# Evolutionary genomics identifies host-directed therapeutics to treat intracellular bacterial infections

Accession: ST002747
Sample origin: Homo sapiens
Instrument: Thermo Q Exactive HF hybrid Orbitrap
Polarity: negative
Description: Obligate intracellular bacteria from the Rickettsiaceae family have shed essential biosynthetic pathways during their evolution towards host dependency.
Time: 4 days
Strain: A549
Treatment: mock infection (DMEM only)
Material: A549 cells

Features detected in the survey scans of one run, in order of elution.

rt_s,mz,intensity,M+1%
373,826.4005,3.7e5,-
373,623.4534,3.5e5,-
373,1500.0788,2.8e5,108
373,724.1817,2.6e5,67
373,761.5827,1.5e6,47
373,833.6125,1.2e6,-
373,1444.1129,8.9e5,86
373,1280.8294,3.8e5,55
373,1524.1930,3.5e5,89
373,810.4037,3.0e5,-
373,1519.1170,2.9e5,-
373,1578.2022,1.8e5,-
374,1450.0649,8.6e5,91
374,704.5601,5.7e5,-
374,1494.1276,5.6e5,82
374,1476.0804,3.5e5,102
374,800.5611,3.4e5,-
374,730.3975,3.0e5,-
374,1511.1861,2.3e5,-
374,465.3264,2.1e5,-
375,724.8952,3.0e5,-
375,1574.2077,2.4e5,-
375,301.7959,4.9e5,-
375,552.5006,3.5e5,-
375,549.5010,1.8e5,-
375,858.6238,1.6e6,47
375,806.5330,2.2e5,-
375,1590.2020,2.1e5,-
376,1488.1380,6.3e5,100
376,566.5159,5.9e5,34
376,731.5801,4.7e5,34
376,906.6360,3.0e5,-
376,886.6174,2.7e5,43
376,589.4678,2.1e5,-
376,1515.1560,1.8e5,80
376,1550.2116,1.1e6,112
376,896.6410,1.1e6,53
376,1575.2118,1.9e5,-
376,1533.1950,1.7e5,-
377,591.4639,1.4e6,41
377,1536.1990,8.1e5,86
377,1496.1432,7.1e5,98
377,588.4643,5.1e5,-
377,756.5483,5.0e5,-
377,1135.7630,3.2e5,120
377,1129.2563,2.2e5,-
377,1492.9255,1.9e5,-
378,730.5762,7.9e5,-
378,1469.9223,2.3e5,-
378,593.5297,2.0e5,-
378,794.3737,2.0e5,-
378,768.3581,2.5e5,-
378,872.5996,2.1e5,73
378,808.3897,1.7e5,-
379,762.9639,3.8e5,98
379,782.3734,2.7e5,-
379,665.5373,1.7e5,-
379,1466.9113,1.6e6,83
379,674.5141,1.2e6,53
379,610.5424,6.6e5,40
379,1576.2252,5.4e5,71
379,596.5249,5.3e5,44
379,585.5302,4.0e5,-
379,1562.2109,3.7e5,72
379,760.5151,3.0e5,43
379,704.5247,2.8e5,49
379,885.6737,1.8e5,56
379,762.5455,4.6e5,-
379,883.6281,3.5e5,-
379,613.5177,3.1e5,54
379,574.4980,2.4e5,-
379,819.5791,2.0e5,-
379,539.5238,1.8e5,-
380,601.5169,7.3e5,36
380,819.5723,2.7e5,-
380,756.5914,2.0e5,-
380,880.6461,6.7e5,-
380,1446.1293,6.0e5,99
380,265.1480,5.0e5,-
380,1289.8471,3.1e5,71
380,837.6150,2.8e5,-
381,822.2883,1.8e5,-
381,813.6145,1.2e6,-
381,794.2651,5.5e5,-
381,866.6304,4.1e5,70
381,885.5816,2.2e5,-
382,1472.1453,1.2e6,102
382,801.2955,4.6e5,35
382,881.6494,4.3e5,-
382,782.5324,3.8e5,61
382,1032.8039,3.2e5,-
382,701.4619,3.0e5,-
382,700.8477,2.4e5,-
382,1500.1511,2.0e5,-
382,312.1723,1.7e5,-
382,421.4054,1.6e6,35
382,821.2849,6.1e5,-
382,1494.0926,3.1e5,-
382,890.6406,2.2e5,-
382,578.5163,2.0e5,-
